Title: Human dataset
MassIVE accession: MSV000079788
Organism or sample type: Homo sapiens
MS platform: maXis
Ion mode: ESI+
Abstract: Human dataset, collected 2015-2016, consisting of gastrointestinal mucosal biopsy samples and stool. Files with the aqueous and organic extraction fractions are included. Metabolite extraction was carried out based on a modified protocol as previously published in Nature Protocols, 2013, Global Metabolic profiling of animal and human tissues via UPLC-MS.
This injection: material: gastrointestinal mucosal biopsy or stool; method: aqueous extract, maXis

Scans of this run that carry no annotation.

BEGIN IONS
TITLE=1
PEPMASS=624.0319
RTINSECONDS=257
622.029 100
540.005 13
477.988 4
558.015 4
455.984 3
393.969 3
475.992 3
624.032 2
415.972 2
331.952 2
413.976 2
541.006 2
351.959 1
289.942 1
END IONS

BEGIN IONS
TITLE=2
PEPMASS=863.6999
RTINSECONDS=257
201.124 100
173.128 90
373.204 55
183.149 36
243.109 25
273.163 24
183.114 23
211.142 22
141.069 21
129.103 20
132.078 20
768.892 18
272.159 18
453.239 18
305.095 18
254.152 17
274.090 17
421.214 17
355.196 16
213.140 16
174.137 16
299.133 16
END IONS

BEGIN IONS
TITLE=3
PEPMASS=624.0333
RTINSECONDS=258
622.029 100
540.005 11
477.987 5
558.014 3
475.992 3
393.970 3
455.986 2
624.032 2
415.970 2
413.975 2
331.953 1
541.008 1
351.960 1
END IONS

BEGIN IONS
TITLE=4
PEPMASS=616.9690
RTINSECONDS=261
540.003 100
558.014 91
187.072 79
267.126 72
136.076 65
159.110 60
161.090 50
477.991 49
188.095 47
159.072 42
410.174 42
129.100 41
256.128 40
225.123 38
110.072 37
237.121 37
420.218 36
284.084 35
199.070 34
413.978 33
226.120 32
354.944 32
END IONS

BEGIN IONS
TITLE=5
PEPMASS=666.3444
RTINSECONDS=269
622.028 100
540.013 16
188.070 16
623.029 14
205.095 11
622.127 9
120.080 8
155.078 8
159.094 7
325.151 7
244.090 7
129.067 7
413.683 6
129.101 6
171.111 6
421.833 6
408.151 6
226.159 6
180.114 6
206.103 5
354.027 5
375.682 5
END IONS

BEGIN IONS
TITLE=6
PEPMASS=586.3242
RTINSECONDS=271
129.102 100
120.080 90
226.116 68
233.163 65
227.101 49
311.206 37
186.089 32
558.012 32
155.077 30
242.181 30
276.165 29
204.096 27
355.158 24
389.256 24
566.368 23
303.194 22
536.321 22
413.163 22
474.276 22
209.091 21
475.984 19
228.126 17
END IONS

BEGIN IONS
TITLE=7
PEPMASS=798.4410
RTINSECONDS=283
129.101 100
227.102 65
199.106 64
327.168 43
430.190 33
310.177 32
602.017 30
498.780 29
240.096 27
157.095 26
200.105 26
567.275 25
217.078 25
242.183 25
355.201 25
226.119 24
713.347 23
582.352 23
183.150 23
228.169 22
498.275 22
177.106 22
END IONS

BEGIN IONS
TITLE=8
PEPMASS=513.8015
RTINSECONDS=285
133.087 100
177.113 61
450.107 50
166.087 49
169.095 43
265.160 39
147.106 35
313.202 35
120.078 33
175.061 31
124.076 30
163.060 28
402.948 28
240.104 27
342.226 27
129.106 27
245.079 27
332.223 27
136.079 26
213.151 26
112.082 26
213.025 25
END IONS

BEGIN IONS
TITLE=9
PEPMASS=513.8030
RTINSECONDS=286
120.080 100
144.076 78
268.162 67
435.206 58
166.056 55
213.976 54
257.956 49
355.244 48
164.983 46
334.882 45
129.100 44
469.309 44
257.047 44
310.916 44
134.092 43
210.992 43
265.185 42
136.072 42
210.037 42
294.927 42
307.131 42
156.015 41
END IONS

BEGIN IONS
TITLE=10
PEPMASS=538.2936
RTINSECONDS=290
538.298 100
133.085 23
136.075 23
177.115 22
351.194 17
144.075 16
375.197 16
413.191 16
522.756 16
253.012 15
340.225 15
451.482 15
237.128 15
295.159 15
173.128 15
233.072 15
308.883 15
407.702 14
446.293 14
227.102 14
308.045 14
308.135 14
END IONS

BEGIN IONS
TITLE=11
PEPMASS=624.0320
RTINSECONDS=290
622.029 100
540.005 10
477.987 5
558.016 4
455.984 3
393.969 3
475.992 3
624.031 2
415.970 2
413.976 2
541.006 2
331.953 2
289.942 1
END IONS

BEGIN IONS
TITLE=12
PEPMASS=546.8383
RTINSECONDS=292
133.085 100
177.110 39
144.077 27
146.093 20
102.069 19
221.136 17
124.080 15
166.090 14
129.102 13
159.104 12
238.127 12
111.072 11
120.082 11
168.109 10
178.113 10
493.999 10
408.179 10
325.183 9
338.219 9
479.235 9
157.087 9
525.295 8
END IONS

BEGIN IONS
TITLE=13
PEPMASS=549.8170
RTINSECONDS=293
133.085 100
177.113 65
144.077 59
166.092 36
102.070 26
494.002 22
243.126 21
232.120 17
221.137 16
265.161 16
155.098 14
286.125 14
214.090 13
359.712 13
382.287 13
439.309 13
518.796 13
522.992 13
241.058 13
466.708 13
111.072 13
170.086 13
END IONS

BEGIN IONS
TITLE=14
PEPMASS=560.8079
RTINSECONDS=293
560.810 100
177.113 9
133.084 9
557.805 9
188.102 7
455.266 6
129.104 6
521.189 6
551.304 6
142.033 6
124.149 6
214.087 5
132.120 5
262.135 5
183.115 5
286.098 5
435.210 5
403.196 5
403.678 5
558.796 5
135.086 5
144.075 5
END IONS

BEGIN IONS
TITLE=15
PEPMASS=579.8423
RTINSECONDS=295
133.086 100
177.110 100
166.089 93
144.075 85
221.137 61
188.103 34
309.185 34
134.090 28
287.144 21
155.095 20
240.116 20
145.076 20
243.116 20
331.209 18
110.070 16
470.742 15
102.066 14
135.109 14
391.166 13
124.078 12
226.116 12
526.304 12
END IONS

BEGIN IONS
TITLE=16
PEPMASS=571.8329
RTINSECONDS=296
133.085 100
177.111 78
144.075 55
134.086 27
243.116 25
166.089 21
178.114 20
155.101 20
507.273 18
222.142 17
265.192 16
146.090 16
151.092 15
347.164 15
221.137 15
215.134 15
419.221 14
87.986 14
265.161 14
188.103 13
270.181 13
296.225 13
END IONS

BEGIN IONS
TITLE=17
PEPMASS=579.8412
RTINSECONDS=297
133.086 100
129.102 58
221.136 41
183.152 39
144.079 37
177.113 34
124.081 32
136.075 32
155.098 30
210.120 28
561.026 25
186.137 24
166.088 21
132.081 21
134.092 20
120.078 20
523.262 20
262.129 20
340.192 20
499.221 20
254.136 19
111.071 19
END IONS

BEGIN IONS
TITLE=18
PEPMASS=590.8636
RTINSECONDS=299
133.085 100
177.112 84
144.076 51
155.099 26
221.138 23
124.079 19
146.092 15
166.088 15
102.069 14
131.070 14
210.117 13
188.104 12
110.071 11
219.118 11
361.207 10
136.077 10
287.153 10
309.192 10
134.092 9
479.244 9
120.081 8
283.169 8
END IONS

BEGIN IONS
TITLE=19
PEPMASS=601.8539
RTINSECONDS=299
177.111 100
133.086 95
144.077 45
166.088 45
221.137 38
210.112 27
188.103 15
124.083 12
120.081 10
131.070 10
155.097 10
89.061 9
309.180 9
287.156 9
175.095 9
463.253 8
435.212 8
507.292 8
567.284 8
569.349 7
END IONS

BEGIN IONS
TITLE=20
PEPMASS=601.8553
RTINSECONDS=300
133.085 100
166.089 38
177.112 38
124.080 29
144.077 24
221.136 17
567.282 16
287.145 15
188.106 15
142.089 10
410.180 9
167.096 9
331.110 9
317.193 8
199.121 8
366.918 8
409.100 8
102.065 8
132.072 8
181.103 8
400.923 8
89.057 8
END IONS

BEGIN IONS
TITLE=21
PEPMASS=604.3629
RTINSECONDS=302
133.085 100
177.111 43
102.068 40
124.080 26
146.094 19
155.098 17
129.102 8
111.072 8
115.076 7
178.112 7
142.094 6
371.253 6
240.138 5
358.078 5
173.135 5
369.245 5
377.982 5
144.080 5
377.232 5
410.193 5
56.939 5
168.108 5
END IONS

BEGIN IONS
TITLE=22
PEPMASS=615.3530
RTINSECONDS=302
133.086 100
177.112 59
144.076 29
155.099 24
221.138 21
124.079 19
188.101 16
166.088 13
146.093 12
134.089 11
102.069 10
131.071 10
129.107 8
175.098 8
303.143 7
89.058 7
331.168 7
283.173 6
523.281 6
243.123 6
179.128 6
178.115 6
END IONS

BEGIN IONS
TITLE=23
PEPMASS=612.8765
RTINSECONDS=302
133.085 100
177.112 93
102.066 31
221.138 30
124.081 23
111.072 18
155.098 18
188.103 16
146.093 15
199.124 13
144.078 13
131.068 12
166.090 11
611.317 11
134.088 10
110.072 9
210.112 9
173.128 9
129.101 8
353.235 8
125.071 8
283.173 7
END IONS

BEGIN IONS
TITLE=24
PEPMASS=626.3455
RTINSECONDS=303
626.347 100
623.030 96
624.033 39
177.111 18
541.007 15
133.086 14
166.088 12
144.075 11
623.836 8
622.025 8
221.137 6
542.008 6
623.341 5
559.016 5
331.953 5
540.003 4
188.102 4
477.983 4
456.990 4
210.112 4
274.933 3
416.976 3
END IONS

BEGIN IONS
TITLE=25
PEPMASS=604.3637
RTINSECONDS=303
133.086 100
102.067 52
177.110 36
124.079 35
120.080 22
155.103 22
111.072 15
134.092 14
110.070 11
129.102 11
221.133 11
318.167 10
199.120 10
388.676 10
117.090 10
146.092 10
131.072 9
566.221 9
190.120 9
156.105 9
604.358 9
225.102 9
END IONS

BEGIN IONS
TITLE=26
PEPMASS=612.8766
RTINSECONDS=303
133.085 100
177.110 86
146.093 38
144.074 36
166.092 27
134.090 26
331.179 25
155.099 23
221.136 21
129.103 20
175.093 18
184.071 18
186.117 17
264.128 17
337.192 16
611.324 16
200.131 16
504.261 15
493.778 14
102.070 14
124.081 14
180.136 14
END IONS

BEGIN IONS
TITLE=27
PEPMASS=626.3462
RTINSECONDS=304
623.030 100
624.031 39
626.345 19
541.007 11
622.025 10
542.011 4
540.004 4
394.969 4
332.947 4
478.991 4
413.971 4
133.086 4
477.000 4
559.013 4
393.969 3
177.111 3
136.075 3
477.987 3
623.128 3
166.088 3
131.070 3
415.973 3
END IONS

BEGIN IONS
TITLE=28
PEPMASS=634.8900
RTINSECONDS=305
133.086 100
177.112 76
144.077 31
155.099 29
102.066 28
166.089 27
221.137 25
124.080 20
199.122 14
136.075 13
188.103 12
168.104 11
175.095 10
131.068 9
178.115 9
134.090 8
117.090 8
219.115 8
157.083 7
265.163 7
309.186 7
111.074 6
END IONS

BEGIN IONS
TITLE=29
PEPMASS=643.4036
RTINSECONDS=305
133.085 100
177.111 67
144.076 50
188.103 21
166.090 19
221.136 16
155.098 14
175.095 13
102.067 13
602.023 11
210.117 10
146.093 9
124.081 9
164.102 9
199.124 8
178.113 8
168.103 8
232.128 8
287.143 7
265.164 7
179.115 7
243.117 7
END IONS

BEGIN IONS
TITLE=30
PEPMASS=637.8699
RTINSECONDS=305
177.111 100
133.086 100
166.087 34
221.137 34
102.067 28
602.019 27
178.115 26
144.076 26
124.080 16
155.101 16
117.091 13
222.142 13
129.101 13
349.181 12
188.103 12
265.158 12
175.097 11
613.334 11
134.086 11
391.192 11
146.095 10
210.119 10
END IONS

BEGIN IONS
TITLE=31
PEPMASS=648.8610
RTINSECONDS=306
648.861 100
133.084 25
144.076 16
177.113 13
166.089 12
221.138 9
129.100 6
188.100 5
645.851 5
136.075 5
646.361 5
186.120 4
331.166 4
468.689 4
110.070 4
120.084 4
611.452 3
633.370 3
155.093 3
268.149 3
320.184 3
639.354 3
END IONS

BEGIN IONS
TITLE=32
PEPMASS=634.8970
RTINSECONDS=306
133.087 100
177.113 45
146.097 29
129.101 25
124.082 24
166.093 21
136.078 18
155.100 17
144.078 16
221.139 16
175.095 14
265.167 13
179.128 13
199.127 12
183.152 12
184.105 10
547.341 10
193.138 10
137.105 10
227.113 10
210.114 10
201.088 10
END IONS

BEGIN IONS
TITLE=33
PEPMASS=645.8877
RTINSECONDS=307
133.088 100
177.114 99
144.078 85
166.090 74
644.019 63
221.134 37
120.083 35
178.118 33
155.097 30
129.103 27
117.091 26
131.074 24
527.206 23
479.262 23
124.082 22
115.093 22
136.078 21
334.755 20
390.736 20
111.073 20
188.105 20
299.152 19
END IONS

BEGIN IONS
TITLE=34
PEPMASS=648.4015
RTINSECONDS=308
133.088 100
177.115 66
102.069 53
124.083 39
155.099 20
221.143 14
146.096 13
175.100 12
131.072 12
168.111 11
199.126 10
178.118 9
111.075 9
129.103 8
110.077 7
117.094 7
134.091 6
412.220 6
622.042 6
89.062 6
152.059 5
313.151 5
END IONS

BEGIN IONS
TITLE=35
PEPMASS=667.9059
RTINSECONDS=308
133.088 100
622.037 96
177.114 83
144.079 59
166.091 54
221.142 20
265.169 17
210.119 16
188.106 16
623.039 15
178.117 14
155.102 12
120.082 11
175.101 10
232.135 9
134.093 8
102.066 8
146.096 7
375.201 7
124.082 7
479.253 7
199.104 7
END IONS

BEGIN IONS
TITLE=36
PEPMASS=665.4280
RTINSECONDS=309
622.036 100
177.114 74
133.088 60
166.091 36
221.142 35
144.079 35
155.102 17
188.104 15
124.082 10
122.066 9
178.115 9
623.044 9
187.112 9
102.070 9
175.099 9
259.120 9
159.102 8
348.178 8
349.194 7
195.125 7
309.194 7
540.011 7
END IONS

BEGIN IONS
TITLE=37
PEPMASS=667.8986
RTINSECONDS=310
622.031 100
133.086 36
177.112 35
144.077 15
166.091 14
155.098 11
136.076 10
623.030 9
129.102 8
239.151 7
540.006 7
221.140 6
188.106 6
124.079 6
134.089 5
622.149 5
102.054 5
117.093 5
477.992 5
392.198 4
120.079 4
215.144 4
END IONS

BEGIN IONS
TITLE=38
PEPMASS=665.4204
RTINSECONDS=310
622.027 100
623.032 17
540.008 15
602.024 9
177.114 8
133.087 7
201.124 7
343.203 7
141.064 6
331.955 6
541.008 6
297.148 6
512.790 5
168.079 5
242.050 5
482.285 5
429.225 5
605.235 5
136.076 5
517.306 5
155.109 4
427.207 4
END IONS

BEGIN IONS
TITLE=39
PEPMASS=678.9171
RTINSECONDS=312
133.085 100
177.111 89
155.096 26
188.101 25
131.072 20
221.136 17
136.080 15
199.121 15
102.068 15
124.080 15
190.120 12
144.076 12
265.170 11
110.072 10
175.098 10
525.283 10
166.090 10
161.089 10
89.058 10
113.058 9
523.262 9
569.288 9
END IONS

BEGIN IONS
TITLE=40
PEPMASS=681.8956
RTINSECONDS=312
133.086 100
177.110 54
102.066 33
144.075 30
622.024 27
166.089 24
221.136 23
155.100 15
110.075 14
265.160 14
188.103 13
141.064 13
183.114 12
219.120 12
117.088 12
309.183 12
537.271 12
175.095 12
611.315 11
129.104 11
243.119 11
146.102 11
END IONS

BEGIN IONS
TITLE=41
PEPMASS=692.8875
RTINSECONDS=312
692.886 100
133.085 65
166.089 35
177.111 31
540.001 23
144.078 20
129.102 17
602.019 17
622.028 13
102.071 12
155.097 12
200.141 12
146.093 12
199.124 12
175.095 11
690.888 10
265.163 9
355.165 9
542.013 9
221.137 8
161.116 8
689.871 8
END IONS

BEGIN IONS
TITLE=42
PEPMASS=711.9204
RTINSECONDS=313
133.086 100
177.112 92
166.089 61
188.101 54
144.077 51
221.137 40
136.074 26
129.101 24
210.113 24
309.188 14
232.124 14
178.113 13
124.083 12
155.096 11
203.141 11
131.071 11
201.112 11
159.089 11
102.067 10
230.141 10
134.087 10
171.107 9
END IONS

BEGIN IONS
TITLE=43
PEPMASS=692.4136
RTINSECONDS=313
133.085 100
177.111 55
155.098 21
124.079 21
102.068 18
168.106 16
146.092 13
602.025 13
221.137 11
117.091 10
219.124 9
622.032 9
110.073 8
185.168 8
131.073 8
179.116 7
199.125 7
161.116 7
129.100 7
175.095 6
190.120 6
674.333 6
END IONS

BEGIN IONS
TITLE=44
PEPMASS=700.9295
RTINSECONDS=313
133.086 100
177.111 67
144.076 21
166.089 17
102.067 16
155.098 14
221.136 12
131.070 11
146.092 10
124.079 9
265.164 9
188.101 8
168.104 8
309.188 7
613.326 6
134.089 6
175.095 6
219.119 6
199.124 5
110.072 5
226.118 5
190.121 5
END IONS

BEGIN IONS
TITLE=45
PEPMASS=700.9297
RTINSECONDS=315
133.086 100
177.110 62
221.136 47
144.076 35
102.067 29
124.079 27
166.085 26
120.082 24
134.083 24
508.251 21
697.346 20
175.101 19
209.114 18
223.151 17
104.051 16
219.119 16
357.195 16
225.121 16
509.313 16
168.105 16
206.092 16
267.099 15
END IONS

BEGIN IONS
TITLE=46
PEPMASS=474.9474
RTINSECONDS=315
133.086 100
177.110 49
102.068 42
124.080 26
146.094 25
196.085 25
168.104 24
166.088 22
152.062 20
144.077 20
117.090 17
221.139 17
172.044 16
174.073 16
347.165 16
437.235 16
254.142 13
111.072 13
349.185 13
240.108 12
98.856 12
449.925 12
END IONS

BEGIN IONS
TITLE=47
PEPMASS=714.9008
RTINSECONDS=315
133.086 100
129.101 56
714.898 42
120.081 40
124.080 36
146.093 34
102.067 31
177.111 28
155.098 27
159.092 26
110.070 20
131.070 19
134.087 18
136.077 18
168.105 18
166.085 17
199.123 16
358.152 16
300.118 15
141.063 12
142.093 11
130.105 11
END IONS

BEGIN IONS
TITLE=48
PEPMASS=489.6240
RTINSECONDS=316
133.085 100
177.111 74
144.076 48
102.066 44
166.088 38
437.239 26
221.138 23
131.058 23
218.100 20
196.086 20
152.057 18
124.078 17
174.072 17
175.095 15
481.262 15
393.207 15
161.063 15
120.080 14
460.246 13
188.102 13
427.224 11
233.071 11
END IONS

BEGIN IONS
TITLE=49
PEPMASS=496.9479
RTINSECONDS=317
133.086 100
144.076 77
177.112 64
166.089 42
152.057 36
233.068 31
277.094 30
182.055 30
138.032 28
221.139 26
160.045 25
188.104 24
207.051 23
481.915 19
189.041 19
232.128 18
251.080 18
102.065 16
227.105 16
240.115 16
139.052 16
146.093 15
END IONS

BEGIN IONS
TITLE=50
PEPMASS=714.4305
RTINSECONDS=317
129.102 100
260.107 64
187.143 54
133.086 35
136.075 32
661.409 28
200.140 27
120.080 26
300.119 25
124.080 25
185.090 20
177.112 20
169.132 19
201.122 19
215.142 19
181.096 18
157.098 18
373.185 18
243.077 16
102.057 16
186.122 16
110.071 15
END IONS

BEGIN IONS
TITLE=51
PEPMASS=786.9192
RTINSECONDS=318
217.139 100
129.104 80
136.077 68
172.117 53
120.082 33
212.105 31
166.088 30
227.105 25
223.110 20
325.190 18
230.115 17
226.121 16
245.134 16
200.141 16
215.140 16
297.194 16
618.322 15
244.132 14
169.098 14
218.141 13
270.147 13
343.200 13
END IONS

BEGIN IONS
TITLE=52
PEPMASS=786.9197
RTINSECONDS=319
129.103 100
217.138 98
136.077 65
172.116 55
166.087 34
120.082 33
212.104 28
227.104 25
215.140 23
223.109 21
226.121 20
325.190 20
169.099 19
155.083 18
230.116 18
297.194 17
270.146 16
218.141 15
244.132 15
283.142 15
245.133 15
200.142 14
END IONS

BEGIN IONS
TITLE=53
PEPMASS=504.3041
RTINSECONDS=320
133.087 100
177.113 50
102.068 27
144.077 20
174.073 14
146.096 12
437.234 11
89.063 11
124.080 11
482.271 10
166.090 10
175.100 10
155.104 10
134.091 8
161.078 8
481.271 8
97.994 7
221.135 7
479.246 7
297.211 7
358.178 6
470.267 6
END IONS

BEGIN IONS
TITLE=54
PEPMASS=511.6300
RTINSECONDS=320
133.088 100
177.114 64
102.068 39
124.082 33
146.096 30
144.078 22
437.238 19
134.089 15
221.141 15
155.099 14
168.107 14
152.061 11
265.163 10
189.041 10
111.073 10
190.123 9
309.192 9
153.084 9
222.142 9
349.186 9
166.092 9
188.109 8
END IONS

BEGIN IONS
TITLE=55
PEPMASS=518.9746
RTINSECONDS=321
133.085 100
177.112 70
144.076 58
146.093 27
166.090 19
221.137 18
102.067 16
155.098 15
152.060 14
174.073 14
287.143 14
240.112 13
122.062 13
210.115 11
137.062 11
331.169 11
124.081 11
481.256 11
233.069 9
131.059 9
419.225 8
347.170 8
END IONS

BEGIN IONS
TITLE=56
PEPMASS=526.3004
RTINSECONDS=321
144.076 100
133.086 73
177.112 69
166.089 47
188.102 39
221.137 32
147.037 23
233.070 23
174.070 21
265.164 20
102.067 17
160.045 16
152.059 16
210.115 14
138.033 14
124.080 14
251.079 13
205.025 12
196.085 11
175.094 11
END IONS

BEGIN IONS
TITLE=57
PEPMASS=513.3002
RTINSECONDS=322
133.086 100
102.068 56
177.112 36
124.080 24
146.092 21
155.099 18
349.181 18
437.233 16
144.076 15
178.118 14
221.138 14
393.212 13
481.256 11
117.090 11
166.087 10
507.271 10
243.118 9
479.244 8
190.122 8
168.105 8
199.092 7
199.125 7
END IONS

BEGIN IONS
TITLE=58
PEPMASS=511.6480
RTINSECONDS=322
133.086 100
177.110 55
102.068 50
124.080 39
221.134 27
146.095 23
144.075 18
437.231 14
481.258 13
168.107 12
199.099 12
393.207 12
134.086 11
89.061 11
349.184 10
142.093 10
188.103 9
394.204 8
287.143 8
133.018 8
303.138 8
178.114 8
END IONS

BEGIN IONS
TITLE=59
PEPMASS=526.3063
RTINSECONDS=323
133.085 100
177.112 75
102.067 46
144.076 40
124.081 39
155.097 27
146.092 25
188.102 24
166.090 16
481.257 15
160.046 13
393.209 13
199.122 13
131.069 12
221.139 12
178.119 12
152.060 11
175.094 11
168.108 11
134.089 10
182.059 10
349.181 9
END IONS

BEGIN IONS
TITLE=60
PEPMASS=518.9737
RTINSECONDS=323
133.086 100
102.068 61
177.112 52
124.080 42
146.093 18
221.141 17
155.098 15
144.075 9
178.117 8
131.070 8
175.097 8
159.101 7
168.105 7
134.090 7
111.071 6
203.128 6
201.126 5
177.146 5
194.994 5
117.089 5
113.060 4
419.148 4
END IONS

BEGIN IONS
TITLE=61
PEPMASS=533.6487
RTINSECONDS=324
133.086 100
177.111 93
144.076 50
124.081 33
102.067 29
221.137 24
166.089 23
188.102 19
174.072 17
89.062 16
393.205 15
525.280 14
134.090 14
349.179 14
227.099 13
175.096 13
152.057 12
196.081 12
437.231 10
481.259 10
139.053 10
210.113 10
END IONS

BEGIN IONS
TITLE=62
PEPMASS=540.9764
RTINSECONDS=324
133.086 100
177.111 62
144.076 52
166.088 21
221.137 18
188.103 17
146.093 15
152.057 15
124.079 14
102.068 14
147.036 14
393.209 13
481.261 12
148.039 11
210.112 11
525.286 10
160.045 10
196.085 9
226.084 9
134.087 8
240.112 8
287.150 8
END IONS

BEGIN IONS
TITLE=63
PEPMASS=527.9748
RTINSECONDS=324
133.085 100
177.111 54
124.080 44
221.138 26
102.068 20
146.092 19
144.076 17
283.176 11
166.088 10
175.094 9
435.226 9
155.100 9
393.197 8
481.256 8
349.195 8
219.163 8
226.085 7
394.209 7
115.092 7
331.222 7
131.070 7
287.156 7
END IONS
